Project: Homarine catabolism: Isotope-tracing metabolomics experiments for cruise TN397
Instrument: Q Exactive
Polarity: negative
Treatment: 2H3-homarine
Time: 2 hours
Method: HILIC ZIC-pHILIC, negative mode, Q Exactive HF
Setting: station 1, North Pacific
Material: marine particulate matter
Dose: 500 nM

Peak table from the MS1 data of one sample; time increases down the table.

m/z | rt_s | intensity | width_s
201.0778 | 345 | 1.4e5 | 32
117.0196 | 345 | 1.4e5 | 16
134.0588 | 345 | 1.4e5 | 24
154.0613 | 345 | 1.0e5 | 21
227.1048 | 345 | 9.4e4 | 12
237.0893 | 345 | 8.7e4 | 42
164.0570 | 345 | 8.6e4 | 23
125.0458 | 345 | 7.7e4 | 13
223.0737 | 345 | 6.9e4 | 12
176.0935 | 345 | 6.9e4 | 18
164.0651 | 345 | 6.8e4 | 17
199.0620 | 345 | 6.6e4 | 27
252.1003 | 345 | 6.5e4 | 7
170.0466 | 345 | 6.4e4 | 5
112.0141 | 345 | 5.5e4 | 26
226.9583 | 345 | 5.2e4 | 7
139.9372 | 346 | 7.9e4 | 49
179.0933 | 346 | 5.4e4 | 18
61.9981 | 347 | 1.5e5 | 148
61.0359 | 347 | 1.3e5 | 27
82.9598 | 347 | 5.1e4 | 9
116.0787 | 347 | 3.8e4 | 5
120.0193 | 347 | 1.6e5 | 70
147.0555 | 347 | 8.5e4 | 19
193.0727 | 347 | 8.4e4 | 46
229.0843 | 347 | 7.4e4 | 142
187.0982 | 347 | 6.2e4 | 17
117.0910 | 347 | 4.5e4 | 7
160.0702 | 348 | 6.2e4 | 11
162.0301 | 348 | 5.2e4 | 13
86.0236 | 350 | 4.6e5 | 166
115.0502 | 350 | 9.7e4 | 66
78.9177 | 350 | 8.2e4 | 54
126.0663 | 350 | 8.1e4 | 72
99.0553 | 350 | 7.5e4 | 76
106.0197 | 350 | 5.1e4 | 16
146.0714 | 351 | 4.3e5 | 36
190.0729 | 351 | 2.4e5 | 43
117.0197 | 351 | 2.1e5 | 5
125.0711 | 351 | 1.1e5 | 35
239.1058 | 351 | 9.7e4 | 109
124.0590 | 351 | 8.8e4 | 35
108.0444 | 351 | 7.7e4 | 21
157.0111 | 351 | 6.4e4 | 5
116.0343 | 351 | 6.4e4 | 23
189.0889 | 352 | 6.4e4 | 63
178.0728 | 353 | 8.4e4 | 31
149.0541 | 353 | 7.4e4 | 61
230.1047 | 354 | 9.2e4 | 64
61.0043 | 355 | 8.9e4 | 34
93.0276 | 356 | 9.1e4 | 36
123.0302 | 356 | 6.6e4 | 74
238.1278 | 356 | 5.8e4 | 10
158.0546 | 356 | 5.7e4 | 7
61.0272 | 357 | 1.2e5 | 35
109.9409 | 358 | 8.7e4 | 55
202.0731 | 359 | 2.1e5 | 43
200.0937 | 359 | 2.0e5 | 39
158.0464 | 359 | 1.9e5 | 36
188.0934 | 359 | 1.3e5 | 24
146.0544 | 359 | 1.3e5 | 16
61.0364 | 359 | 1.1e5 | 17
176.0572 | 359 | 1.0e5 | 51
243.0999 | 359 | 9.2e4 | 35
147.0556 | 359 | 6.6e4 | 9
136.9475 | 359 | 5.7e4 | 8
85.0283 | 360 | 3.1e5 | 132
176.0823 | 360 | 1.0e5 | 81
93.0196 | 360 | 7.7e4 | 38
108.0323 | 360 | 7.1e4 | 28
215.0929 | 360 | 6.9e4 | 8
112.0587 | 360 | 4.1e4 | 6
214.0796 | 361 | 9.3e4 | 27
137.0540 | 361 | 6.6e4 | 7
105.9824 | 362 | 8.4e4 | 6
187.0813 | 362 | 4.7e4 | 4
115.0058 | 363 | 6.6e4 | 83
241.0844 | 363 | 5.0e4 | 5
237.1243 | 364 | 3.7e5 | 275
160.0621 | 364 | 2.5e5 | 33
108.0386 | 364 | 2.4e5 | 21
161.0461 | 364 | 2.3e5 | 37
216.0888 | 364 | 2.0e5 | 20
225.0891 | 364 | 1.9e5 | 37
204.0887 | 364 | 1.7e5 | 41
166.0616 | 364 | 1.6e5 | 55
112.0506 | 364 | 1.5e5 | 13
150.0300 | 364 | 1.4e5 | 10
93.0447 | 364 | 1.3e5 | 42
126.0299 | 364 | 1.1e5 | 46
151.0505 | 364 | 1.0e5 | 39
110.0236 | 364 | 9.4e4 | 25
103.0291 | 364 | 9.0e4 | 40
215.1046 | 364 | 8.3e4 | 7
176.0936 | 364 | 7.6e4 | 7
336.3275 | 364 | 6.7e4 | 16
197.0830 | 364 | 6.3e4 | 6
129.0296 | 364 | 6.3e4 | 6
175.0983 | 364 | 6.2e4 | 26
172.0704 | 364 | 5.8e4 | 7
107.0604 | 364 | 5.8e4 | 18
120.0431 | 364 | 5.3e4 | 8
92.0130 | 364 | 5.2e4 | 10
137.0824 | 364 | 5.0e4 | 5
123.0383 | 364 | 4.7e4 | 8
125.0539 | 364 | 4.5e4 | 16
100.0393 | 365 | 1.3e5 | 75
214.0808 | 365 | 1.1e5 | 5
157.0114 | 365 | 7.0e4 | 14
85.0031 | 365 | 6.7e4 | 69
211.0973 | 365 | 5.8e4 | 9
179.0933 | 365 | 5.5e4 | 7
164.0651 | 366 | 7.2e4 | 11
82.0480 | 366 | 6.3e4 | 26
172.0508 | 366 | 4.6e4 | 8
192.0886 | 367 | 6.6e4 | 8
96.9763 | 368 | 3.5e5 | 216
61.0049 | 368 | 7.4e4 | 14
293.1763 | 368 | 6.9e4 | 37
124.0165 | 368 | 4.7e4 | 9
91.0389 | 370 | 2.0e5 | 16
61.0271 | 370 | 1.1e5 | 15
77.9685 | 370 | 6.4e4 | 69
93.0002 | 370 | 6.0e4 | 6
61.0361 | 371 | 1.1e5 | 43
249.1779 | 371 | 6.5e4 | 4
79.9562 | 371 | 5.7e4 | 15
255.0998 | 371 | 5.4e4 | 9
136.9475 | 371 | 3.8e4 | 7
116.9334 | 372 | 5.8e4 | 26
179.0932 | 372 | 5.7e4 | 21
106.0969 | 372 | 5.0e4 | 12
121.0033 | 372 | 4.7e4 | 10
96.0080 | 373 | 1.3e5 | 45
146.0463 | 373 | 1.1e5 | 13
221.1544 | 373 | 5.7e4 | 23
106.0599 | 373 | 4.3e4 | 7
65.9974 | 374 | 4.0e5 | 37
162.0665 | 374 | 3.9e5 | 107
108.0192 | 374 | 3.4e5 | 39
125.0346 | 374 | 2.3e5 | 39
107.0369 | 374 | 2.2e5 | 85
104.0243 | 374 | 2.1e5 | 13
98.0348 | 374 | 1.9e5 | 37
113.0346 | 374 | 1.8e5 | 66
137.0347 | 374 | 1.7e5 | 14
152.0457 | 374 | 1.7e5 | 83
76.0028 | 374 | 1.6e5 | 39
140.0456 | 374 | 1.5e5 | 34
114.0186 | 374 | 1.5e5 | 71
199.0733 | 374 | 1.3e5 | 16
123.0189 | 374 | 1.3e5 | 16
119.0353 | 374 | 1.3e5 | 46
150.0299 | 374 | 1.1e5 | 6
112.0393 | 374 | 1.1e5 | 12
80.0242 | 374 | 1.1e5 | 14
105.9823 | 374 | 1.0e5 | 6
139.0614 | 374 | 8.6e4 | 23
137.0540 | 374 | 8.3e4 | 24
107.0603 | 374 | 8.3e4 | 10
147.0555 | 374 | 8.1e4 | 14
61.0367 | 374 | 8.1e4 | 4
164.0570 | 374 | 7.4e4 | 26
187.0812 | 374 | 7.1e4 | 24
132.0386 | 374 | 6.5e4 | 22
172.0704 | 374 | 5.9e4 | 8
215.0932 | 374 | 5.7e4 | 10
218.0680 | 374 | 5.6e4 | 8
132.0301 | 374 | 5.5e4 | 10
188.0824 | 374 | 5.4e4 | 14
160.0872 | 374 | 4.3e4 | 10
69.0082 | 375 | 3.8e5 | 61
84.0192 | 375 | 2.9e5 | 38
94.0399 | 375 | 2.0e5 | 13
79.0290 | 375 | 1.5e5 | 11
138.0300 | 375 | 1.4e5 | 14
127.0503 | 375 | 1.4e5 | 29
94.0035 | 375 | 1.1e5 | 12
215.1046 | 375 | 6.1e4 | 6
164.0822 | 376 | 1.6e5 | 49
139.0583 | 376 | 1.2e5 | 23
200.0573 | 376 | 8.3e4 | 78
152.0821 | 376 | 7.3e4 | 69
171.1384 | 376 | 5.1e4 | 10
106.0197 | 376 | 4.5e4 | 8
148.0871 | 376 | 4.0e4 | 6
123.0666 | 378 | 3.0e5 | 9
84.0272 | 378 | 1.5e5 | 70
211.0734 | 378 | 1.0e5 | 73
132.0194 | 378 | 7.1e4 | 37
135.0383 | 378 | 5.5e4 | 9
214.1094 | 378 | 5.1e4 | 6
177.0776 | 379 | 3.8e5 | 73
175.0618 | 379 | 3.7e5 | 34
134.0714 | 379 | 3.6e5 | 13
184.0623 | 379 | 1.7e5 | 26
151.0616 | 379 | 1.5e5 | 11
237.0892 | 379 | 8.0e4 | 29
120.0430 | 379 | 5.6e4 | 10
185.0464 | 379 | 5.4e4 | 5
240.1002 | 379 | 4.7e4 | 12
172.0067 | 380 | 1.8e5 | 17
66.0166 | 380 | 7.9e4 | 39
111.0382 | 380 | 5.6e4 | 28
116.0343 | 381 | 6.9e4 | 24
129.0547 | 382 | 5.1e4 | 13
183.9510 | 382 | 4.0e4 | 24
61.0368 | 383 | 6.3e4 | 17
99.0553 | 384 | 7.1e4 | 35
129.0295 | 384 | 5.8e4 | 5
151.0698 | 384 | 5.5e4 | 21
84.0207 | 384 | 3.7e4 | 7
169.0513 | 385 | 6.9e4 | 31
96.0318 | 385 | 4.6e4 | 7
207.0883 | 386 | 5.2e4 | 10
129.0376 | 386 | 5.1e4 | 6
117.0910 | 386 | 4.7e4 | 17
61.0271 | 387 | 1.0e5 | 42
61.0044 | 387 | 5.8e4 | 14
224.0940 | 387 | 5.3e4 | 22
111.0189 | 388 | 2.3e5 | 53
143.0816 | 388 | 4.0e4 | 7
191.0570 | 389 | 1.2e5 | 12
179.0568 | 389 | 1.0e5 | 17
93.0196 | 389 | 7.6e4 | 17
101.0345 | 389 | 7.4e4 | 38
171.1383 | 389 | 7.1e4 | 30
82.0480 | 389 | 4.9e4 | 14
149.0460 | 390 | 3.5e5 | 13
98.0236 | 390 | 2.6e5 | 98
210.0591 | 390 | 2.4e5 | 30
135.0554 | 390 | 2.3e5 | 11
119.0604 | 390 | 2.1e5 | 13
173.0462 | 390 | 1.9e5 | 10
109.0509 | 390 | 1.5e5 | 13
213.0891 | 390 | 1.5e5 | 24
164.0458 | 390 | 1.3e5 | 33
178.0615 | 390 | 1.2e5 | 5
147.0304 | 390 | 1.1e5 | 29
96.0192 | 390 | 9.1e4 | 36
180.0774 | 390 | 8.0e4 | 29
241.0844 | 390 | 7.2e4 | 16
227.1049 | 390 | 6.8e4 | 31
192.0886 | 390 | 6.3e4 | 31
218.0681 | 390 | 6.2e4 | 8
158.0544 | 390 | 6.0e4 | 5
106.0972 | 390 | 5.9e4 | 9
223.0738 | 390 | 5.8e4 | 6
215.0684 | 390 | 5.6e4 | 15
152.0821 | 390 | 5.5e4 | 14
172.0509 | 390 | 5.5e4 | 9
155.0455 | 390 | 5.4e4 | 4
125.0539 | 390 | 5.2e4 | 20
105.0321 | 390 | 5.1e4 | 6
162.0300 | 390 | 5.1e4 | 11
120.0430 | 390 | 5.0e4 | 7
97.0509 | 390 | 4.9e4 | 10
187.0980 | 390 | 4.7e4 | 15
220.0836 | 390 | 4.4e4 | 11
226.1094 | 390 | 3.8e4 | 7
82.9598 | 390 | 6.5e4 | 28
105.9824 | 390 | 6.3e4 | 13
182.0467 | 390 | 5.2e4 | 15
92.0130 | 390 | 5.1e4 | 7
61.0174 | 391 | 4.0e5 | 11
138.0187 | 391 | 7.0e4 | 15
256.0856 | 391 | 5.2e4 | 9
226.9549 | 392 | 4.7e4 | 16
252.1005 | 392 | 4.3e4 | 8
214.0803 | 393 | 9.7e4 | 30
134.0461 | 393 | 6.6e4 | 43
80.0106 | 393 | 4.6e4 | 8
141.0296 | 393 | 4.5e4 | 7
129.0295 | 394 | 6.1e4 | 54
176.0935 | 394 | 5.8e4 | 50
114.0550 | 394 | 4.8e4 | 5
185.9491 | 394 | 4.1e4 | 13
153.0297 | 394 | 3.9e4 | 7
116.9334 | 395 | 5.3e4 | 6
61.0431 | 395 | 4.3e4 | 12
214.1094 | 396 | 3.8e4 | 20
129.0547 | 397 | 5.8e4 | 14
77.9684 | 397 | 5.2e4 | 18
157.0114 | 397 | 5.1e4 | 29
112.0141 | 398 | 6.4e4 | 58
128.0092 | 398 | 6.0e4 | 14
228.0697 | 398 | 5.8e4 | 46
238.1277 | 398 | 5.0e4 | 52
211.0734 | 399 | 6.8e4 | 36
97.0032 | 399 | 5.6e4 | 9
61.0011 | 400 | 3.8e5 | 7
129.0376 | 401 | 5.0e4 | 6
151.0391 | 401 | 3.9e4 | 6
132.0386 | 401 | 3.7e4 | 7
116.9334 | 403 | 5.4e4 | 19
205.0728 | 404 | 7.6e4 | 25
100.0029 | 404 | 7.4e4 | 37
135.0191 | 404 | 4.4e4 | 9
155.0454 | 404 | 4.2e4 | 10
158.0351 | 404 | 4.9e4 | 23
149.0540 | 405 | 4.8e4 | 12
242.1044 | 405 | 3.9e4 | 11
105.9824 | 405 | 3.7e4 | 13
173.9568 | 406 | 4.0e4 | 16
80.0106 | 407 | 4.4e4 | 30
110.0712 | 407 | 4.2e4 | 8
100.0029 | 408 | 9.4e4 | 22
178.0727 | 408 | 4.7e4 | 19
215.0095 | 408 | 4.5e4 | 48
108.0322 | 408 | 4.4e4 | 29
119.0434 | 408 | 4.3e4 | 11
211.9121 | 409 | 5.8e4 | 14
248.7662 | 409 | 5.5e4 | 9
61.0175 | 410 | 3.1e5 | 11
141.0660 | 410 | 4.0e4 | 23
222.9698 | 411 | 3.9e4 | 30
126.0663 | 412 | 5.2e4 | 15
229.0842 | 412 | 4.0e4 | 4
243.0997 | 413 | 4.4e4 | 17
228.0888 | 414 | 5.9e4 | 20
117.0910 | 414 | 4.1e4 | 16
213.0890 | 415 | 7.9e4 | 30
78.9657 | 415 | 3.9e4 | 6
79.9562 | 415 | 6.6e4 | 30
115.0502 | 415 | 6.0e4 | 5
129.0547 | 415 | 4.0e4 | 25
130.0864 | 416 | 1.5e5 | 11
146.0463 | 416 | 6.2e4 | 16
132.0193 | 416 | 6.1e4 | 18
164.0651 | 416 | 4.7e4 | 21
165.0410 | 416 | 3.8e4 | 8
258.0809 | 417 | 5.3e4 | 17
177.0410 | 417 | 5.3e4 | 11
176.0458 | 417 | 5.3e4 | 17
90.9701 | 417 | 4.8e4 | 28
200.0572 | 417 | 4.8e4 | 13
152.0822 | 417 | 4.5e4 | 7
121.0032 | 417 | 4.3e4 | 11
218.1046 | 417 | 4.1e4 | 7
143.0452 | 417 | 3.9e4 | 8
130.0400 | 418 | 4.7e5 | 9
95.0239 | 418 | 4.7e5 | 20
115.0138 | 418 | 4.6e4 | 28
140.9852 | 419 | 1.0e5 | 54
110.0713 | 419 | 6.1e4 | 12
229.0842 | 419 | 5.8e4 | 7
196.0623 | 419 | 4.5e4 | 10
119.0478 | 419 | 4.4e4 | 6
172.0703 | 419 | 4.4e4 | 8
124.0588 | 419 | 4.3e4 | 4
119.0434 | 419 | 4.2e4 | 12
66.0166 | 419 | 4.1e4 | 6
171.1383 | 420 | 5.2e4 | 26
83.0432 | 420 | 4.5e4 | 27
149.0348 | 420 | 4.0e4 | 10
159.0291 | 421 | 2.6e5 | 6
61.0020 | 421 | 1.2e5 | 6
302.0008 | 421 | 6.6e4 | 6
103.0389 | 422 | 4.8e4 | 5
121.0590 | 423 | 4.5e4 | 4
63.9913 | 423 | 3.9e4 | 13
137.0347 | 424 | 1.2e5 | 7
166.0616 | 424 | 8.7e4 | 15
256.0860 | 424 | 6.2e4 | 33
178.0727 | 424 | 5.1e4 | 15
160.0700 | 424 | 4.6e4 | 8
119.0345 | 424 | 4.2e4 | 18
61.0431 | 426 | 4.4e4 | 16
154.9465 | 426 | 1.3e5 | 28
139.0156 | 426 | 9.0e4 | 10
155.0012 | 426 | 8.8e4 | 7
235.9534 | 426 | 7.4e4 | 32
78.9657 | 428 | 4.2e4 | 14
115.0058 | 429 | 4.8e4 | 52
61.0271 | 430 | 8.0e4 | 21
208.9341 | 430 | 4.3e4 | 13
157.0114 | 430 | 4.3e4 | 13
232.9247 | 430 | 3.7e4 | 10
146.0544 | 430 | 3.7e4 | 13
172.9572 | 431 | 4.2e5 | 31
173.9568 | 432 | 5.5e4 | 20
249.1781 | 432 | 3.8e4 | 6
82.9598 | 433 | 4.1e4 | 7
147.0556 | 433 | 3.9e4 | 10
93.0447 | 433 | 3.9e4 | 9
471.9430 | 434 | 5.8e4 | 12
107.0370 | 435 | 9.9e4 | 21
121.0590 | 435 | 6.1e4 | 10
196.0623 | 435 | 4.5e4 | 7
131.0433 | 435 | 4.2e4 | 7
243.0998 | 435 | 4.1e4 | 11
61.0082 | 435 | 3.7e4 | 8
108.0444 | 435 | 3.7e4 | 7
199.0734 | 437 | 5.2e4 | 7
93.0193 | 437 | 4.5e4 | 8
63.9913 | 437 | 4.4e4 | 7
155.0354 | 437 | 3.9e4 | 8
191.0569 | 438 | 5.4e4 | 14
112.0141 | 438 | 4.7e4 | 12
176.0571 | 438 | 4.1e4 | 10
